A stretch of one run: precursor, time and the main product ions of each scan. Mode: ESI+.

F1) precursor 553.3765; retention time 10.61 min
intense [>33%]: 313.172
moderate [8-33%]: 553.375	314.176	263.190
faint [<8%]: 315.170	312.161	550.616	226.945	262.916	551.342	66.893	550.413	291.075	117.092

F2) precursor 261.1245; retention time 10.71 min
intense [>33%]: 175.058	261.125	176.061
moderate [8-33%]: 54.984	148.069	234.112	230.088	187.081	123.863	173.076	188.068	131.067	132.075	172.065

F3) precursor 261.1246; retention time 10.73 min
intense [>33%]: 175.059	261.123	188.069	248.119	189.073	259.130	200.002
moderate [8-33%]: 177.071	239.139	146.050	159.071	249.128	162.054	239.210

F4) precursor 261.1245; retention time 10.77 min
intense [>33%]: 175.058
moderate [8-33%]: 261.125	188.068	121.088	232.120	130.059	174.949	186.092	221.190	246.117	245.115	259.210	176.063	172.062

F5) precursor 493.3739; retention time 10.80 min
intense [>33%]: 381.249	493.370
moderate [8-33%]: 269.127	382.255	383.255
faint [<8%]: 223.122	227.158	382.421	375.444	240.910	182.821	183.009	298.757	230.918

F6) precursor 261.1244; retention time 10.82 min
intense [>33%]: 175.058
moderate [8-33%]: 261.128	176.062	188.069	189.072	248.120	156.084	174.058	222.126	82.949	234.103	247.122	229.889	233.103

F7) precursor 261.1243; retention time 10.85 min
intense [>33%]: 175.058	261.128
moderate [8-33%]: 176.061	244.104	145.071	191.894	56.083	176.037	245.107	86.869	246.125	249.152	158.057	159.066

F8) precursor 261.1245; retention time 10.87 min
intense [>33%]: 175.056
moderate [8-33%]: 261.124	188.068	245.112	176.065	214.156	118.062	201.100	158.051	170.874	179.805	241.031	247.121	221.102

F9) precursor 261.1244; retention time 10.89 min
intense [>33%]: 261.124	175.058	176.063	246.128	116.050	92.889	248.141	189.068	199.100
moderate [8-33%]: 207.059	186.051	221.097	244.106	188.063

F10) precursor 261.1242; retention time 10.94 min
intense [>33%]: 175.057	261.127
moderate [8-33%]: 188.067	174.053	259.175	205.106	243.778	122.893	248.122	104.973	144.038	147.062	177.073	205.080

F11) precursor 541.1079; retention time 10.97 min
intense [>33%]: 541.106
moderate [8-33%]: 265.950	142.942	301.060	187.122	197.972	372.993	422.458	299.054	161.066	222.904	223.052	148.059	376.281

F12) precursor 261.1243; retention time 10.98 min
intense [>33%]: 175.058
moderate [8-33%]: 261.121	147.064	246.106	188.065	137.105	248.128	259.095	173.107	159.066	234.118	172.075	131.917	162.050

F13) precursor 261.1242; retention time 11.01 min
intense [>33%]: 175.057	261.124
moderate [8-33%]: 146.057	176.062	133.050	85.917	65.897	130.064	89.913	134.064	66.939	172.070	189.097	233.242

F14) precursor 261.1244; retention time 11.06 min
intense [>33%]: 175.058	176.065	261.126	189.072
moderate [8-33%]: 146.055	90.051	202.080	132.084	207.107	248.122	200.782	259.130	238.997	188.070

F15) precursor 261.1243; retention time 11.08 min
intense [>33%]: 175.057	261.124
moderate [8-33%]: 189.072	204.096	188.063	259.124	76.998	144.088	158.053	100.951	131.155	130.060	135.172	176.059

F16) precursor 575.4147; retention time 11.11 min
intense [>33%]: 575.414	463.290
moderate [8-33%]: 464.299
faint [<8%]: 226.942	351.173	465.296	532.419	123.105	398.884	265.953	271.181	120.992	235.059	243.933

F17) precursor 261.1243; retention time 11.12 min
intense [>33%]: 175.057	147.065
moderate [8-33%]: 261.124	176.055	188.065	248.123	109.099	146.900	159.066	132.002	141.117	258.184	159.975	226.257

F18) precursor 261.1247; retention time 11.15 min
intense [>33%]: 175.058
moderate [8-33%]: 188.066	147.062	176.063	146.056	189.073	69.025	245.031	172.070	249.149	215.133	243.890
faint [<8%]: 245.115	186.070

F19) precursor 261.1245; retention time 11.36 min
intense [>33%]: 261.124	175.058
moderate [8-33%]: 248.122	172.080	58.944	137.035	246.107	162.057	188.063	100.869	146.057	148.074	177.066	219.083

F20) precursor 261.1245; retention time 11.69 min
intense [>33%]: 175.057	146.056	245.112	188.067	233.103
moderate [8-33%]: 261.123	246.108	45.985	134.925	147.064	232.120	248.133	174.045	121.044

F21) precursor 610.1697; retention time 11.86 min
intense [>33%]: 355.060	356.061	281.045	284.999
moderate [8-33%]: 239.088	299.052	357.059	221.076	149.042	416.022	400.970	147.060	358.062	401.976

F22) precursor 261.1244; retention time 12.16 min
intense [>33%]: 175.058	261.124	247.112	176.065	246.113	189.080	214.124	243.151	122.138	202.080	202.247	248.130	258.123	127.139

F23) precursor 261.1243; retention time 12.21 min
intense [>33%]: 175.059	261.125
moderate [8-33%]: 159.061	176.060	233.097	248.127	247.125	95.974	259.124	107.141	247.094	162.050	158.052	226.075

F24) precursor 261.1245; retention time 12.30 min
intense [>33%]: 175.058
moderate [8-33%]: 261.126	146.060	248.122	157.816	176.061	247.129	192.159	233.109	159.061	259.202	188.063	209.041	162.050

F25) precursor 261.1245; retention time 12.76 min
intense [>33%]: 175.058
moderate [8-33%]: 119.015	163.059	249.146	247.075	244.106	247.115	188.067	246.747	248.127	230.085	246.108	259.121	133.045

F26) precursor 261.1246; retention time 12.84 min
intense [>33%]: 261.124	175.058
moderate [8-33%]: 147.066	203.097	200.111	186.089	188.067	248.118	156.065	132.064	246.119	52.936	130.059	220.094

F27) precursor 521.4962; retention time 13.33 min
intense [>33%]: 498.480	507.486	442.467	451.474
moderate [8-33%]: 395.474	480.478	304.877	147.900	430.724	485.297	437.429	417.440	451.983	459.861

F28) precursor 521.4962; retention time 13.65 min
intense [>33%]: 507.488	498.484	386.465	489.474	442.475	451.484	480.472	424.472
moderate [8-33%]: 507.988	433.483	499.001	442.978	395.827	490.288

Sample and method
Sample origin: Pseudomonas aeruginosa
Instrument: maXis
Method: maXis
Strain: clinical isolate
Extract: crude extract
Study: Pseudomonas aeruginosa clinic isolates crude extraction Dataset
